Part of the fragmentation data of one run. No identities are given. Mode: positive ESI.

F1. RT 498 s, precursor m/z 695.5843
375.2981 (49)
393.3115 (41)
394.3086 (25)
397.3431 (19)
411.3214 (100)
412.3196 (44)
429.3361 (57)
550.4873 (17)
551.4903 (48)
693.5806 (66)

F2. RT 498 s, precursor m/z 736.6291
380.4287 (6)
399.3277 (9)
413.3469 (100)
414.3500 (10)
425.3491 (9)
575.5034 (9)
597.4811 (11)
695.4648 (8)
733.5014 (10)
734.4657 (31)

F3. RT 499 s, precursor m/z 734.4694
185.0801 (9)
286.1170 (7)
308.2614 (8)
413.3489 (100)
414.3548 (22)
425.3506 (17)
427.3612 (17)
695.5259 (12)
699.5139 (12)
734.4610 (40)

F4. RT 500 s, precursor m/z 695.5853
375.2983 (37)
376.2976 (22)
393.3118 (29)
397.3416 (25)
411.3187 (100)
412.3235 (24)
429.3322 (41)
430.3353 (23)
551.4937 (27)
693.5784 (55)

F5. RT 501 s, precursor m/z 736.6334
413.3478 (100)
414.3520 (18)
426.3522 (9)
551.5018 (11)
575.5093 (13)
597.4845 (10)
598.4929 (9)
734.4731 (20)
734.5200 (9)
736.6249 (6)

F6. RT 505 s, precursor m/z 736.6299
413.3492 (100)
414.3532 (33)
425.3468 (7)
427.3715 (24)
428.3790 (8)
459.2407 (6)
549.5194 (8)
575.5086 (25)
597.4805 (8)
734.4662 (26)

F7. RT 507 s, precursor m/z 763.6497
413.3468 (33)
425.3498 (61)
426.3490 (30)
427.3597 (18)
439.3601 (100)
440.3606 (10)
453.3792 (13)
454.3858 (11)
725.5333 (11)
763.6437 (12)

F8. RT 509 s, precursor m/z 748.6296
411.3335 (11)
413.3474 (100)
414.3510 (30)
425.3467 (40)
426.3486 (12)
439.3620 (31)
711.5239 (35)
712.5306 (16)
713.5322 (7)
748.6359 (19)

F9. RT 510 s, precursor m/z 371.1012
266.9992 (44)
267.9977 (11)
268.9797 (34)
269.9788 (9)
281.0508 (19)
285.0092 (100)
286.0117 (29)
299.0610 (30)
300.0623 (14)
303.0187 (19)

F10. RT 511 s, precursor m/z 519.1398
225.0467 (10)
265.0210 (9)
281.0511 (55)
282.0505 (21)
283.0280 (16)
299.0620 (100)
300.0643 (15)
301.0570 (22)
344.9760 (23)
345.9815 (13)

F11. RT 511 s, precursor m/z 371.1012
266.9991 (52)
268.0014 (11)
268.9779 (30)
269.9785 (11)
281.0494 (20)
285.0103 (100)
286.0107 (22)
287.0087 (15)
299.0605 (43)
303.0212 (16)

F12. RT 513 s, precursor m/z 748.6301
411.3328 (18)
413.3487 (100)
414.3532 (39)
425.3500 (29)
439.3623 (26)
440.3701 (9)
711.5251 (30)
712.5266 (22)
746.6685 (6)
748.6306 (8)

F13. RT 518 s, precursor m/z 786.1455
184.0741 (71)
186.0760 (9)
251.0201 (7)
359.0386 (7)
416.0357 (9)
420.9964 (7)
453.3786 (15)
521.3166 (7)
689.5475 (8)
786.1454 (100)

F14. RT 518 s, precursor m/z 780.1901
184.0723 (82)
223.0635 (86)
299.0598 (78)
355.0706 (97)
359.0319 (75)
400.9848 (53)
415.0339 (100)
416.0380 (87)
418.9947 (73)
693.9854 (79)

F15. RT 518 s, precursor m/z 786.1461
184.0730 (33)
355.0695 (8)
417.0522 (9)
419.0363 (8)
439.3673 (14)
453.3875 (7)
454.3939 (6)
725.5367 (7)
783.6405 (7)
786.1490 (100)

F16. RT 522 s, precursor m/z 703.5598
223.0652 (26)
280.2606 (17)
299.0617 (37)
355.0711 (31)
561.4865 (85)
562.4874 (51)
589.4788 (19)
669.5097 (20)
686.5368 (20)
703.5599 (100)

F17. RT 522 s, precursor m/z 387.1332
225.0430 (9)
265.0236 (9)
267.0027 (9)
281.0519 (41)
282.0566 (5)
283.0325 (20)
284.0374 (6)
299.0615 (100)
300.0645 (27)
301.0580 (5)

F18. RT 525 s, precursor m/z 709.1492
225.0381 (11)
357.0663 (15)
394.2999 (10)
537.4832 (14)
549.4886 (24)
571.4587 (31)
669.4413 (20)
669.5038 (11)
670.5203 (16)
709.1486 (100)

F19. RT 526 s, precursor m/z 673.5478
337.2768 (14)
350.2830 (16)
391.2974 (18)
406.3251 (19)
535.4697 (62)
559.4656 (17)
575.4939 (14)
576.5126 (17)
670.5956 (16)
673.5443 (100)

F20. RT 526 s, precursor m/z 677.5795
349.2857 (34)
367.2956 (24)
385.3051 (100)
399.3158 (17)
403.3203 (42)
411.3589 (15)
417.3339 (18)
535.4722 (25)
536.4800 (24)
537.4905 (31)

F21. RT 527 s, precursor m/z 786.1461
184.0740 (39)
185.0729 (5)
302.0546 (4)
362.0212 (7)
416.0348 (4)
439.3613 (11)
453.3772 (10)
549.4869 (7)
784.6370 (5)
786.1484 (100)

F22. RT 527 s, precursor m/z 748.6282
411.3387 (9)
413.3481 (100)
414.3552 (13)
425.3466 (61)
426.3525 (12)
439.3654 (23)
604.5473 (9)
711.5309 (40)
712.5236 (14)
746.6792 (10)

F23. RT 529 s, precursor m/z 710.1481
299.2653 (8)
355.0743 (9)
356.0741 (12)
357.0793 (12)
535.4657 (10)
549.4849 (26)
571.4738 (25)
572.4689 (13)
669.4360 (8)
710.1468 (100)

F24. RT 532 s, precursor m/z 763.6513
184.0714 (25)
413.3441 (30)
414.3586 (19)
425.3499 (67)
426.3488 (22)
427.3631 (24)
439.3665 (100)
440.3667 (38)
453.3779 (22)
725.5353 (18)

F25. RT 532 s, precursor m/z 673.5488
254.2484 (25)
386.3068 (26)
400.3582 (25)
535.4788 (67)
575.5118 (42)
670.4457 (27)
670.5747 (24)
670.9490 (25)
671.4611 (25)
673.5427 (100)

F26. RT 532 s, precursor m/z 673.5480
350.2939 (21)
351.2943 (33)
395.3186 (22)
535.4706 (40)
559.4669 (29)
560.4758 (24)
575.4948 (32)
670.4540 (37)
670.5596 (27)
673.5546 (100)

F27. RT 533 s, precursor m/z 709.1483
356.0695 (25)
375.3052 (25)
411.3218 (26)
549.4951 (32)
571.4691 (19)
669.4462 (31)
669.5140 (31)
670.5146 (36)
707.6154 (39)
709.1491 (100)

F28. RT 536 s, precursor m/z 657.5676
306.1642 (23)
349.2809 (54)
349.3076 (20)
363.3009 (28)
367.2924 (25)
368.2800 (30)
385.3046 (100)
399.3266 (36)
403.3127 (35)
655.5670 (32)

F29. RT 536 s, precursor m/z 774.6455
225.0481 (3)
422.3357 (3)
425.3510 (9)
439.3662 (100)
440.3717 (21)
441.3694 (7)
603.4919 (5)
694.0028 (5)
737.5444 (7)
774.6414 (14)

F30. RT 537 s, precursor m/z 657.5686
235.2133 (26)
349.2848 (30)
367.2958 (55)
385.3015 (100)
385.3535 (35)
386.3090 (31)
399.3262 (57)
403.3175 (58)
404.3211 (23)
655.5597 (59)

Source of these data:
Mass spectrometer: maXis
Run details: method: C18 reversed phase, ESI, maXis Q-TOF; run type: blank
Title: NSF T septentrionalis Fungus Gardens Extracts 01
